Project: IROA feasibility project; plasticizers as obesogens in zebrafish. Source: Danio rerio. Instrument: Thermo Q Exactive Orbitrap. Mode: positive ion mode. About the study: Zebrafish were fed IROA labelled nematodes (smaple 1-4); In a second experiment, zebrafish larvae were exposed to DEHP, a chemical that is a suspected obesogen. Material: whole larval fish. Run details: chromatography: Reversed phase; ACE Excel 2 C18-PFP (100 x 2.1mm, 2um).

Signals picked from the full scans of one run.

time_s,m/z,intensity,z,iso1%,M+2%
601,119.049,7.3e5,1,7,-
601,607.223,3.1e5,1,36,10
601,165.054,9.2e6,1,9,1
601,136.076,6.8e6,1,9,-
601,304.114,5.8e6,1,15,2
601,162.031,3.9e6,2,13,-
601,245.044,9.0e5,2,27,-
601,223.049,6.4e5,-,-,-
601,147.044,6.0e5,1,10,22
603,81.521,3.0e6,-,-,-
605,70.012,7.8e5,-,-,-
605,104.030,4.7e5,-,-,-
605,82.537,4.1e5,-,-,-
605,92.522,3.3e5,-,-,-
606,81.521,3.1e6,-,-,-
610,74.060,5.0e5,-,-,-
611,70.012,7.7e5,-,-,-
612,81.520,3.1e6,-,-,-
614,102.034,1.7e7,-,-,-
617,81.521,3.1e6,-,-,-
623,70.012,7.2e5,-,-,-
625,70.012,7.0e5,-,-,-
630,81.521,2.9e6,-,-,-
632,81.521,2.9e6,-,-,-
635,244.190,2.1e6,1,13,1
635,226.180,9.4e5,1,13,-
635,266.172,4.4e5,1,16,-
636,427.264,4.9e5,1,22,4
638,227.164,5.7e5,1,15,-
642,167.070,1.4e6,1,9,1
643,81.521,2.8e6,-,-,-
652,79.018,3.7e5,-,-,-
653,176.092,7.3e6,1,7,1
653,112.076,1.1e6,1,6,-
653,86.096,8.1e5,1,6,-
653,124.052,3.9e5,-,-,-
653,130.086,2.6e7,1,6,-
653,132.102,1.4e7,1,7,-
653,83.060,2.8e6,1,5,-
653,135.559,2.0e6,1,1,2
653,126.554,1.7e6,-,-,-
653,158.081,1.4e6,1,8,3
653,254.135,1.0e6,1,13,-
653,147.067,8.9e5,-,-,-
654,79.018,3.9e5,-,-,-
654,140.068,6.4e5,-,-,-
656,81.521,2.7e6,-,-,-
657,246.242,2.7e6,1,15,1
658,331.248,1.2e6,1,20,2
658,295.227,7.3e5,1,19,2
658,205.614,3.2e5,2,24,-
660,122.547,1.2e6,-,-,-
660,202.216,3.3e5,1,13,-
663,261.109,3.5e5,1,14,-
665,353.228,3.3e5,1,20,-
665,313.236,3.1e5,1,18,-
665,331.248,1.6e6,1,19,3
665,327.141,3.9e5,1,15,-
665,427.264,3.9e5,1,24,4
669,163.111,1.5e6,1,12,-
670,223.063,4.5e5,-,-,-
671,134.045,6.8e5,1,4,-
671,196.096,9.7e5,1,12,-
671,172.169,3.4e5,1,12,-
672,81.521,2.5e6,-,-,-
676,237.145,3.1e5,1,12,-
676,215.163,3.1e5,1,13,-
678,134.045,5.7e5,1,5,-
682,250.177,9.8e5,-,-,-
682,158.154,6.1e5,1,10,-
685,228.195,1.2e6,1,14,1
685,132.039,4.1e5,-,-,-
685,145.530,3.7e5,-,-,-
685,143.547,1.1e6,-,-,-
685,165.542,3.0e6,1,2,4
685,154.033,2.3e6,2,14,-
685,207.054,7.9e5,2,22,-
685,103.054,7.0e5,-,-,-
685,229.049,6.5e5,2,28,-
685,310.101,4.5e5,1,16,-
685,149.023,3.9e5,1,11,-
685,84.064,3.5e5,-,-,-
686,166.086,1.3e8,1,10,1
686,120.081,2.3e7,1,9,-
686,210.076,6.7e6,1,12,1
686,164.071,4.8e6,1,9,18
686,288.119,4.0e6,1,16,2
686,145.029,2.5e6,1,2,-
686,149.059,7.7e5,1,12,-
686,575.235,6.8e5,1,35,6
686,131.049,5.6e5,-,-,-
686,146.060,4.0e5,1,12,-
686,83.060,6.5e6,-,-,-
687,327.130,5.9e6,1,17,2
687,231.076,1.0e6,1,14,-
687,79.018,4.4e5,-,-,-
687,249.087,3.3e7,1,13,1
687,205.097,2.9e7,1,12,1
687,188.070,1.0e7,1,12,1
687,305.148,2.5e6,1,18,2
687,159.091,1.6e6,1,10,-
687,130.065,7.6e5,1,10,-
688,164.533,1.5e6,2,15,-
688,185.047,7.7e5,2,17,-
688,151.544,5.6e5,2,13,-
688,173.539,5.1e5,2,17,-
688,350.206,4.7e5,1,25,-
688,111.039,3.5e6,-,-,-
688,163.052,6.9e5,2,17,-
688,111.541,3.1e5,-,-,-
689,81.521,1.7e6,-,-,-
690,279.092,1.4e6,1,21,2
690,301.074,3.7e5,1,18,2
693,81.521,2.1e6,-,-,-
698,306.263,5.7e5,1,17,2
699,295.227,3.9e5,1,19,-
699,353.228,3.2e5,1,20,-
700,331.248,1.2e6,1,19,3
700,140.068,6.5e5,-,-,-
714,214.089,6.3e5,1,10,5
727,277.179,6.8e5,1,20,2
731,311.185,1.4e6,1,17,2
734,274.273,1.3e7,1,17,2
734,296.254,1.4e6,1,17,2
738,230.247,1.4e6,1,14,1
742,129.127,3.8e5,1,10,-
743,81.521,1.1e6,-,-,-
745,177.054,5.2e5,1,11,-
745,223.096,4.5e5,1,13,-
745,354.285,1.2e6,1,20,3
752,393.285,6.2e6,1,23,3
752,376.259,4.4e6,1,23,4
752,398.240,3.5e6,1,24,3
752,421.317,9.6e5,1,28,4
753,407.301,4.7e5,-,-,-
755,81.521,9.8e5,-,-,-
755,199.169,5.6e5,1,13,-
755,111.117,3.7e5,1,10,-
755,81.521,9.6e5,-,-,-
756,209.154,4.4e5,1,15,-
757,179.106,7.6e5,1,12,-
758,219.113,5.7e5,1,13,-
758,341.146,4.8e5,1,18,3
758,263.102,4.3e5,1,15,2
762,180.102,1.4e6,1,10,1
766,295.191,4.9e6,1,19,2
766,208.099,3.9e5,2,26,-
768,337.074,5.1e5,1,25,16
770,81.521,7.4e5,-,-,-
778,299.256,9.1e5,1,20,2
778,81.521,6.9e5,-,-,-
778,281.247,4.0e5,1,21,-
779,255.193,4.1e5,1,15,-
781,250.118,6.5e5,1,13,1
783,259.189,4.1e5,1,15,-
784,81.521,5.9e5,-,-,-
786,179.106,3.2e5,1,11,-
787,81.521,5.7e5,-,-,-
787,209.154,4.7e5,1,15,-
788,239.127,1.1e6,1,14,1
788,196.151,3.4e5,-,-,-
791,81.521,5.5e5,-,-,-
792,183.080,2.1e6,1,15,-
793,81.521,4.9e5,-,-,-
795,230.247,8.3e5,1,15,1
801,81.521,4.3e5,-,-,-
804,195.101,1.3e7,1,12,1
804,167.070,9.8e5,1,11,1
804,81.521,4.6e5,-,-,-
811,352.304,5.3e5,1,19,3
812,279.159,7.0e5,1,18,2
812,167.034,4.3e5,1,9,-
813,149.023,6.2e5,1,8,-
814,225.148,3.3e5,1,12,-
814,81.521,3.3e5,-,-,-
814,308.279,6.2e5,1,17,2
814,291.252,5.1e5,1,17,2
814,337.103,3.5e5,1,20,-
814,313.233,4.8e5,1,19,2
815,81.521,3.3e5,-,-,-
817,399.248,3.9e6,1,21,3
817,421.231,1.7e6,1,19,3
818,302.304,2.5e6,1,20,2
819,269.209,4.9e5,1,14,2
819,247.226,3.3e5,1,16,-
827,347.125,4.1e5,1,19,3
828,279.101,7.3e5,1,18,2
830,204.138,5.6e5,1,15,-
832,214.253,4.6e5,1,15,-
834,411.094,1.4e6,1,33,20
834,371.101,7.9e5,1,32,21
834,389.110,5.3e5,1,32,21
835,209.154,4.8e5,1,15,-
848,249.184,4.3e5,1,17,-
852,294.205,5.6e6,1,19,2
852,221.117,3.4e6,1,14,1
852,277.178,1.2e6,1,19,2
852,299.161,1.1e6,1,19,2
852,203.107,5.9e5,1,14,-
852,322.238,5.4e5,1,21,3
852,308.221,4.2e5,1,19,3
853,235.168,2.0e6,1,18,2
858,219.174,7.7e5,1,17,2
872,277.178,7.5e5,1,20,2
872,262.143,3.1e5,1,18,-
876,163.075,6.6e5,1,10,-
876,365.135,4.2e5,1,22,-
876,343.153,3.1e5,1,22,3
883,335.124,3.3e5,1,21,3
883,279.158,4.6e6,1,17,2
883,149.023,2.4e6,1,9,-
883,205.086,1.4e6,1,13,1
883,301.141,1.2e6,1,16,2
883,313.144,8.4e5,1,22,3
886,438.379,4.0e5,1,26,6
889,445.120,7.3e5,1,43,29
889,223.063,3.1e5,-,-,-
889,463.129,6.4e5,1,40,24
889,485.110,4.8e5,1,42,26
889,480.157,3.7e5,1,44,28
892,394.352,5.3e5,1,24,4
897,350.326,5.0e5,1,20,4
908,343.286,9.7e5,-,-,-
909,343.787,4.3e5,2,23,-
909,352.291,3.3e5,2,47,-
912,703.577,4.2e5,-,-,-
915,407.278,3.5e5,1,27,4
928,330.335,6.7e5,1,23,4
940,554.174,1.0e6,1,48,36
940,371.100,8.5e5,1,32,20
946,242.284,1.0e8,1,18,1
951,242.263,3.3e5,-,-,-
962,337.235,3.3e5,1,19,-
962,315.251,8.3e5,1,20,3
964,331.282,4.9e5,-,-,-
973,434.230,1.6e7,1,30,5
981,467.317,3.2e5,1,30,-
998,413.264,1.2e6,1,26,5
998,391.284,5.0e6,1,25,4
998,149.023,1.0e6,-,-,-
1001,628.195,7.0e5,1,58,41
1013,143.081,3.7e5,-,-,-
1014,101.071,5.2e6,1,5,-
1014,144.982,4.7e5,-,-,-
1019,338.342,6.6e5,1,26,4
1019,247.166,1.1e6,-,-,-
1021,85.076,4.2e6,-,-,-
1021,110.071,1.2e6,1,6,-
1021,111.092,5.9e5,-,-,-
1021,87.055,5.7e5,-,-,-
1021,126.102,4.4e5,-,-,-
1021,113.071,1.9e7,1,5,-
1021,83.060,9.2e6,1,5,-
1021,123.055,5.9e5,1,6,-
1021,192.100,5.8e5,1,9,-
1022,98.071,8.9e5,-,-,-
1022,97.076,5.8e5,-,-,-
1022,72.044,3.7e5,1,6,-
1022,140.081,5.4e6,1,7,-
1022,99.055,1.3e7,1,5,-
1022,124.087,6.4e6,1,6,-
1022,95.060,2.2e6,-,-,-
1022,121.063,1.6e6,1,6,-
1022,163.097,1.4e6,1,7,-
1022,96.068,1.4e6,1,6,-
1022,148.087,7.5e5,-,-,-
1022,136.086,5.9e5,-,-,-
1022,160.074,3.5e5,-,-,-
1022,122.071,1.3e6,-,-,-
1022,165.089,4.5e5,-,-,-
1022,74.060,3.7e5,-,-,-
1022,105.045,1.0e6,1,7,-
1022,109.063,3.4e5,-,-,-
1023,153.089,2.3e6,-,-,-
1023,126.078,5.5e5,1,6,-
1023,109.076,5.2e5,1,8,-
1023,125.071,8.1e6,1,6,-
1023,138.066,1.2e6,1,6,-
1023,124.063,9.3e5,-,-,-
1023,197.103,9.0e5,1,10,-
1023,151.074,8.7e5,1,5,-
1023,110.047,8.5e5,1,5,16
1023,189.113,4.3e5,-,-,-
1023,100.039,4.1e5,-,-,-
1023,166.097,1.2e6,-,-,-
1023,96.055,9.2e5,1,7,-
1023,206.116,5.8e5,-,-,-
1023,79.042,4.3e5,-,-,-
1023,111.079,4.1e5,-,-,-
1024,229.131,5.7e5,1,14,-
1024,149.094,1.2e6,-,-,-
1024,106.052,4.8e5,-,-,-
1024,84.055,4.6e6,1,3,-
1024,188.105,7.2e5,-,-,-
1024,179.093,1.1e7,1,8,-
1024,126.066,3.5e6,1,6,-
1024,137.082,4.1e5,-,-,-
1024,220.119,3.8e5,-,-,-
1025,107.060,2.2e7,-,-,-
1025,174.090,1.8e7,1,9,-
1025,167.092,9.7e6,1,7,-
1025,85.039,4.8e5,-,-,-
1025,108.068,4.5e7,1,7,-
1025,133.063,1.3e7,1,8,-
1025,111.055,6.6e5,-,-,-
1025,125.082,4.8e5,-,-,-
1025,190.108,5.3e5,1,12,-
1026,81.045,2.4e7,1,5,-
1027,243.135,5.8e5,-,-,-
1027,147.079,2.4e6,1,7,-
1027,92.037,3.7e6,1,5,-
1027,98.047,3.4e6,-,-,-
1028,108.056,5.9e5,-,-,-
1028,202.108,5.2e6,1,10,-
1029,112.063,3.8e6,1,6,-
1029,176.105,1.5e7,1,10,-
1029,149.082,3.6e7,-,-,-
1029,132.055,1.3e6,-,-,-
1030,161.081,3.8e7,1,8,-
1030,150.085,2.9e6,-,-,-
1030,134.071,1.7e6,-,-,-
1030,150.079,5.8e5,-,-,-
1030,162.079,5.8e5,1,7,-
1030,122.059,5.1e5,-,-,-
1030,91.029,4.9e5,-,-,-
1031,94.052,1.6e7,1,6,-
1031,135.079,4.7e7,1,8,-
1032,136.076,5.0e5,-,-,-
1032,108.064,4.2e5,-,-,-
1033,123.079,1.9e7,1,7,-
1033,82.053,2.2e6,-,-,-
